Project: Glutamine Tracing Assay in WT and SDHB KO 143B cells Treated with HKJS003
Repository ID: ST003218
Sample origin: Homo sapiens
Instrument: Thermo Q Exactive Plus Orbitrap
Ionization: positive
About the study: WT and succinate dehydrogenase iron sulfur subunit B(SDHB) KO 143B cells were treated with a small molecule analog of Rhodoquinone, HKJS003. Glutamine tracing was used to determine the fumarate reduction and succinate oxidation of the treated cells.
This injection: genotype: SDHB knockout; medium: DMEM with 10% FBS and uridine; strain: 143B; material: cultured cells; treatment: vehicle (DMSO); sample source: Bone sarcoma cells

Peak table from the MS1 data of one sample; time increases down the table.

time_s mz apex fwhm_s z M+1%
697 399.145 2.6e4 19 - -
697 156.133 2.5e4 15 - -
697 222.149 2.5e4 7 - -
699 377.052 4.4e5 52 - -
699 400.031 7.8e4 35 - -
699 91.055 5.6e4 13 - -
699 183.110 5.1e4 16 - -
699 118.082 4.9e4 87 - -
699 380.045 4.2e4 51 - -
699 184.133 3.5e4 57 - -
699 180.138 3.4e4 41 - -
699 178.159 3.2e4 23 - -
699 142.142 2.6e4 10 - -
699 421.016 2.3e4 16 - -
700 378.049 2.9e5 52 - -
700 185.129 1.8e5 23 2 23
700 394.017 1.5e5 32 - -
700 399.034 1.2e5 32 - -
700 375.046 8.0e4 35 - -
700 189.135 7.1e4 17 - -
700 158.081 3.3e4 45 - -
702 379.047 9.7e4 44 - -
702 244.191 4.2e4 100 - -
702 395.015 3.9e4 20 - -
702 117.139 2.7e4 7 - -
702 147.169 2.6e4 25 - -
702 225.149 2.5e4 12 - -
703 373.031 1.3e5 52 - -
703 137.082 3.2e4 7 - -
703 242.993 3.1e4 20 - -
703 175.090 2.8e4 38 - -
703 167.093 2.7e4 16 - -
703 200.013 2.7e4 15 - -
706 152.082 3.7e4 96 - -
706 123.092 2.3e4 16 - -
707 409.024 1.2e5 46 - -
707 130.164 5.0e4 42 - -
707 183.102 3.3e4 35 - -
707 149.096 3.0e4 41 - -
707 283.227 2.8e4 17 - -
707 383.218 2.1e4 12 - -
709 404.008 1.7e5 44 - -
709 435.980 3.8e4 26 - -
709 646.987 3.0e4 9 - -
709 560.471 2.8e4 23 - -
709 440.996 2.8e4 13 - -
709 141.066 2.6e4 19 - -
710 357.250 9.3e4 23 - -
710 581.042 9.1e4 12 - -
710 527.987 4.5e4 20 - -
710 425.990 4.3e4 35 - -
710 168.102 3.6e4 142 - -
710 237.185 3.5e4 65 - -
710 165.071 3.2e4 12 - -
710 400.244 2.2e4 7 - -
710 239.201 2.1e4 12 - -
712 598.069 3.5e5 12 1 18
712 603.025 2.3e5 13 1 22
712 422.036 1.4e5 12 - -
712 625.007 1.1e5 15 - -
712 410.021 8.3e4 48 1 40
712 524.995 5.6e4 19 - -
712 91.055 5.1e4 13 - -
712 127.123 3.0e4 22 - -
712 618.998 2.9e4 12 - -
712 161.096 2.9e4 16 - -
712 214.180 2.5e4 17 - -
713 626.100 1.9e5 12 1 21
713 523.998 1.1e5 22 - -
715 526.989 7.7e4 19 - -
715 648.082 3.9e4 12 - -
715 97.029 3.7e4 7 - -
715 198.113 3.6e4 17 - -
715 216.160 3.4e4 52 - -
715 172.146 3.0e4 42 - -
715 358.234 2.9e4 49 - -
715 75.103 2.6e4 7 - -
716 289.274 3.6e4 22 - -
716 175.144 3.0e4 12 - -
716 377.229 2.9e4 19 - -
716 240.143 2.7e4 19 - -
718 88.073 3.8e4 128 - -
719 213.639 3.1e4 10 - -
719 212.106 2.7e4 25 - -
719 117.139 2.4e4 22 - -
719 200.201 2.3e4 7 - -
720 183.169 3.2e4 33 - -
720 167.082 3.2e4 26 - -
720 311.295 3.0e4 35 - -
720 174.113 3.0e4 36 - -
720 222.921 2.8e4 17 - -
722 186.912 4.6e4 49 - -
722 205.004 3.1e4 59 - -
722 131.165 2.6e4 23 - -
723 118.091 5.3e4 22 - -
723 180.904 5.3e4 58 - -
723 130.164 4.7e4 23 - -
723 94.046 4.4e4 100 - -
723 610.185 3.5e4 78 - -
723 221.017 3.4e4 33 - -
723 248.237 2.4e4 12 - -
725 243.158 9.6e4 20 - -
725 300.892 5.5e4 26 - -
725 242.907 5.0e4 20 - -
725 120.091 3.5e4 94 - -
725 129.055 3.1e4 9 - -
725 132.166 3.1e4 35 - -
725 171.157 2.9e4 73 - -
726 130.154 5.5e4 119 - -
726 120.973 4.1e4 52 - -
726 118.083 4.1e4 15 - -
726 227.201 4.1e4 25 - -
726 180.138 3.4e4 32 - -
726 150.128 2.6e4 23 - -
728 164.930 2.6e5 54 - -
728 118.082 5.6e4 42 - -
728 340.884 3.2e4 22 - -
728 280.984 3.2e4 20 - -
728 111.081 2.8e4 26 - -
728 225.185 2.7e4 19 - -
728 178.086 2.6e4 22 - -
728 172.112 2.5e4 25 - -
729 203.007 1.8e5 87 - -
729 200.013 4.0e4 28 - -
729 258.206 3.0e4 36 - -
729 313.176 2.9e4 32 - -
731 104.107 3.3e5 6 - -
731 262.907 9.6e4 67 - -
731 487.214 6.8e4 17 - -
731 236.957 6.5e4 67 - -
731 223.955 5.7e4 48 - -
731 157.994 3.1e4 16 - -
731 400.244 2.8e4 12 - -
731 150.078 2.7e4 10 - -
731 222.149 2.7e4 22 - -
731 420.332 2.6e4 14 - -
731 255.232 2.2e4 28 - -
732 160.076 2.1e5 41 - -
732 158.922 4.8e4 59 - -
732 141.091 3.9e4 109 - -
732 205.086 3.8e4 109 - -
732 211.133 3.6e4 107 - -
732 325.161 3.1e4 16 - -
732 123.117 3.0e4 29 - -
732 242.999 2.9e4 12 - -
732 165.071 2.6e4 16 - -
732 84.064 2.5e4 9 - -
734 177.102 4.2e4 56 - -
734 186.944 4.1e4 23 - -
734 159.100 3.8e4 120 - -
735 154.098 3.6e4 17 - -
735 185.984 3.0e4 15 - -
735 108.057 2.6e4 16 - -
735 201.160 2.4e4 16 - -
736 74.118 2.8e4 38 - -
736 127.076 2.4e4 25 - -
738 119.090 3.9e5 173 - -
738 171.102 4.3e4 17 - -
738 167.118 3.6e4 65 - -
738 183.102 2.6e4 14 - -
739 209.075 9.2e4 29 - -
739 147.106 6.9e4 14 - -
739 113.060 5.1e4 129 - -
739 289.041 4.9e4 27 - -
739 97.065 3.7e4 77 - -
739 89.073 3.6e4 70 - -
739 172.147 3.6e4 13 - -
739 236.899 3.0e4 13 - -
739 107.967 2.9e4 17 - -
739 235.081 2.7e4 17 - -
741 275.208 1.2e5 25 - -
741 231.069 8.8e4 26 - -
741 311.036 7.3e4 32 - -
741 105.070 4.5e4 7 - -
741 106.087 4.2e4 91 - -
741 322.992 4.2e4 25 - -
741 219.190 3.6e4 23 - -
741 197.017 2.9e4 33 - -
741 150.128 2.8e4 7 - -
741 123.092 2.7e4 22 - -
741 198.113 2.4e4 12 - -
742 169.095 4.6e5 19 - -
742 129.103 4.5e5 9 1 12
742 355.155 1.1e5 29 - -
742 289.054 1.0e5 19 - -
742 251.135 6.7e4 16 - -
742 130.081 6.6e4 7 - -
742 359.164 6.1e4 16 - -
742 245.057 5.1e4 26 - -
742 413.165 4.3e4 9 - -
744 147.108 1.3e5 10 - -
744 74.095 1.2e5 9 - -
744 147.107 1.1e5 16 - -
744 203.223 8.5e4 26 - -
744 293.218 5.1e4 10 - -
744 132.056 2.6e4 10 - -
745 358.201 4.0e5 13 1 14
745 148.110 1.4e5 16 - -
745 210.109 1.1e5 16 - -
745 244.059 5.9e4 22 - -
